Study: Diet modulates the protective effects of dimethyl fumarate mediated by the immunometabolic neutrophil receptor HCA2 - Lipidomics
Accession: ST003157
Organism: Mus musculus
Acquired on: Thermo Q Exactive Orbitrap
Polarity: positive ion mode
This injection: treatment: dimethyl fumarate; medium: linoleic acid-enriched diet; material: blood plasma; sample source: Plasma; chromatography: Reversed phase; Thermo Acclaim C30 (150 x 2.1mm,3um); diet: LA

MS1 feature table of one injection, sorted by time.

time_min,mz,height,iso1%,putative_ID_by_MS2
7.63,779.537,2.2e7,-,
7.69,756.552,3.0e8,47,PC 34:3; C42H78NO8P [M+H]+
7.74,806.567,5.5e8,50,C46H81NO8P+
7.74,828.548,7.1e7,52,
7.85,719.568,2.4e7,44,C39H79N2O7P [M+H]+
7.85,764.557,1.7e7,51,
7.90,599.501,6.0e7,43,
7.90,876.557,2.8e7,51,
8.00,782.568,6.1e8,49,
8.00,856.583,8.8e7,54,C50H83NO8P+
8.00,804.549,8.1e7,47,
8.00,625.517,2.9e7,48,C41H69O4+
8.00,902.573,1.4e7,53,
8.06,768.553,3.7e7,47,
8.06,575.502,1.5e7,37,C37H68O5 [M+H-H2O]+
8.06,878.565,1.2e7,53,
8.10,854.565,1.7e7,52,C48H82NO8P [M+Na]+
8.22,794.568,2.3e7,48,C45H80NO8P [M+H]+
8.22,740.559,2.1e7,45,
8.27,756.553,3.5e8,46,
8.27,744.553,6.2e7,46,
8.27,1194.816,5.3e7,80,
8.27,778.535,4.8e7,48,C42H78NO8P [M+Na]+
8.37,828.548,6.8e7,49,
8.37,770.567,3.3e7,44,C43H81NO8P+
8.37,1562.110,2.5e7,99,
8.44,806.568,3.3e9,51,C46H81NO8P+
8.44,703.573,1.3e9,44,
8.44,1612.126,2.4e8,101,
8.44,1509.132,1.5e8,87,
8.44,1406.137,3.2e7,85,
8.44,1634.108,2.9e7,117,
8.44,1531.115,2.2e7,105,
8.48,1638.141,6.2e7,96,
8.48,725.554,3.2e7,47,
8.48,776.577,2.2e7,44,
8.48,1535.154,1.9e7,84,
8.55,832.582,8.8e8,53,C48H82NO8P [M+H]+
8.55,706.536,4.4e8,42,C38H77NO8P+
8.55,1512.092,2.8e7,106,
8.55,1664.158,1.6e7,91,
8.55,1660.123,1.2e7,97,
8.61,854.564,3.3e7,53,
8.61,728.518,1.6e7,43,
8.61,599.502,1.3e7,-,
8.66,738.645,2.9e8,47,
8.66,1538.109,2.8e7,93,
8.66,760.627,2.0e7,-,
8.66,858.597,1.3e7,58,C50H84NO8P [M+H]+
8.66,737.639,1.2e7,-,
8.66,1438.079,1.2e7,89,
8.71,732.553,1.8e9,44,
8.71,754.534,8.0e7,40,
8.71,1464.097,6.7e7,95,
8.71,1536.093,1.3e7,-,
8.71,1488.093,1.2e7,83,
8.76,1514.112,2.0e8,96,
8.76,804.549,6.0e7,50,
8.76,729.589,4.2e7,47,
8.82,782.568,6.8e9,48,
8.82,1564.129,8.7e8,97,
8.82,1586.109,2.0e7,111,
8.82,2345.682,1.7e7,136,
8.82,1546.083,1.3e7,96,
8.82,764.521,1.3e7,39,C43H75NO8P+
8.88,570.546,3.7e7,41,
8.88,1525.123,1.9e7,46,
8.94,808.582,2.5e9,51,
8.94,1590.143,3.2e8,99,
8.94,1616.158,8.7e7,111,
8.94,830.565,2.8e7,42,
9.07,1540.127,2.4e8,95,
9.07,1567.144,2.4e8,-,
9.07,2274.690,3.7e7,-,
9.07,758.626,3.3e7,44,
9.07,758.477,1.7e7,-,
9.07,1490.113,1.6e7,102,
9.07,2300.704,1.2e7,41,
9.12,758.569,8.1e9,47,C42H81NO8P+
9.12,1516.130,2.3e9,93,
9.12,2297.175,2.0e7,52,
9.12,705.588,1.4e7,44,C39H82N2O6P+
9.12,1516.931,1.4e7,-,
9.12,1517.336,1.4e7,-,
9.12,2295.672,1.3e7,200,
9.18,1542.143,8.3e8,93,
9.18,780.549,1.2e8,48,C42H80NO8P [M+Na]+
9.18,1538.109,3.7e7,119,
9.18,1543.589,2.7e7,72,
9.18,1551.620,1.9e7,98,
9.18,1556.093,1.8e7,165,
9.18,2321.685,1.7e7,151,
9.18,1538.609,1.4e7,79,
9.18,2322.186,1.2e7,205,
9.25,1568.155,2.0e8,91,
9.25,1498.082,2.5e7,94,
9.25,1569.604,2.1e7,-,
9.25,784.508,1.9e7,-,
9.25,1564.628,1.5e7,78,
9.25,858.596,1.3e7,64,C50H84NO8P [M+H]+
9.31,806.565,9.5e7,47,
9.31,740.522,4.7e7,47,C41H75NO8P+
9.31,770.568,4.3e7,44,C43H81NO8P+
9.31,832.583,2.6e7,49,PC 40:7; C48H82NO8P [M+H]+
9.31,1524.098,2.2e7,97,
9.31,599.502,1.8e7,46,
9.36,766.537,4.9e7,48,C43H77NO8P+
9.36,820.582,3.0e7,49,C47H82NO8P [M+H]+
9.36,577.518,2.8e7,44,C37H69O4+
9.36,625.518,1.7e7,54,C41H69O4+
9.36,1550.112,1.7e7,90,
9.43,720.554,1.6e7,43,C39H79NO8P+
9.43,717.590,1.5e7,47,SM 35:1;O2; C40H81N2O6P [M+H]+
9.48,796.583,5.6e7,-,C45H83NO8P+
9.48,1511.173,5.2e7,91,
9.48,775.594,3.1e7,43,
9.48,830.564,2.9e7,58,
9.54,808.583,2.1e9,52,
9.54,753.613,1.7e9,45,
9.54,1537.189,2.0e8,87,
9.54,1561.188,1.5e8,96,
9.54,752.607,1.0e8,-,
9.54,1616.159,9.3e7,98,
9.54,792.588,6.6e7,50,PC O-38:6; C46H82NO7P [M+H]+
9.54,1506.217,5.8e7,90,
9.54,1536.182,1.5e7,-,
9.60,784.584,3.1e9,49,
9.60,627.534,3.7e8,43,
9.60,1592.160,2.5e8,96,
9.60,1568.160,2.4e8,97,
9.60,904.589,1.5e8,51,
9.60,1671.138,6.9e7,102,
9.60,887.562,5.3e7,54,
9.60,1695.138,3.6e7,99,
9.60,818.603,3.2e7,54,PC O-40:7; C48H84NO7P [M+H]+
9.60,1640.165,2.5e7,104,
9.60,1774.118,2.1e7,106,
9.60,1530.145,2.1e7,93,
9.60,1791.143,1.9e7,107,
9.67,746.569,1.5e8,46,C41H80NO8P [M+H]+
9.73,810.598,9.6e8,49,C46H84NO8P [M+H]+
9.73,834.599,4.6e8,53,PC 40:6; C48H84NO8P [M+H]+
9.73,766.574,6.5e7,49,C44H81NO7P+
9.73,692.558,2.7e7,43,C38H79NO7P+
9.73,1556.161,1.5e7,83,
9.73,748.527,1.5e7,51,
9.79,1580.162,1.2e7,91,
9.84,796.584,1.4e8,52,C45H83NO8P+
9.84,807.636,2.3e7,41,
9.84,822.600,1.9e7,50,C47H85NO8P+
9.90,832.582,3.9e7,52,C46H84NO8P [M+Na]+
9.90,718.575,2.3e7,45,C40H80NO7P [M+H]+
9.90,603.534,2.2e7,43,C39H72O5 [M+H-H2O]+
9.97,1342.928,2.0e8,94,
9.97,495.266,1.8e7,29,
9.97,711.566,1.3e7,33,
10.02,663.454,6.0e8,46,
10.02,607.391,1.0e8,40,
10.02,680.480,8.7e7,44,
10.02,685.435,5.9e7,47,
10.02,551.328,3.1e7,38,
10.02,766.539,1.4e7,46,
10.06,768.591,3.5e8,49,
10.06,790.571,3.1e7,49,
10.06,742.574,1.9e7,45,
10.06,794.569,1.8e7,52,
10.13,794.605,3.0e8,53,PC O-38:5; C46H84NO7P [M+H]+
10.13,772.586,2.8e8,47,C43H82NO8P [M+H]+
10.13,798.599,3.6e7,46,C45H85NO8P+
10.13,816.587,1.6e7,49,
10.19,1568.163,2.7e8,100,
10.19,806.567,7.9e7,-,C44H82NNaO8P+
10.19,1578.185,3.4e7,102,
10.19,1590.143,3.0e7,102,
10.19,1556.164,2.8e7,94,
10.19,1552.168,2.6e7,93,
10.19,784.526,1.9e7,52,
10.19,724.527,1.6e7,43,
10.25,784.586,3.1e9,49,
10.25,1594.177,1.1e8,-,
10.25,1616.159,1.3e7,114,
10.32,810.600,9.0e8,52,C46H84NO8P [M+H]+
10.32,1618.176,1.2e8,101,
10.32,1644.192,5.5e7,106,
10.32,856.581,4.5e7,46,
10.32,860.615,3.2e7,54,
10.32,1640.158,1.5e7,99,
10.38,834.600,1.9e9,54,C48H84NO8P [M+H]+
10.38,734.569,7.3e8,45,
10.38,731.606,2.8e8,46,C41H84N2O6P+
10.38,744.590,5.9e7,41,
10.38,1518.142,2.9e7,83,
10.44,1595.181,1.1e8,54,
10.44,1494.146,8.7e7,95,
10.44,1544.159,7.1e7,82,
10.44,629.550,1.9e7,40,
10.44,627.535,1.7e7,37,
10.44,1491.185,1.6e7,88,
10.44,757.622,1.5e7,50,C43H86N2O6P+
10.57,760.585,8.1e9,47,PC 34:1; C42H82NO8P [M+H]+
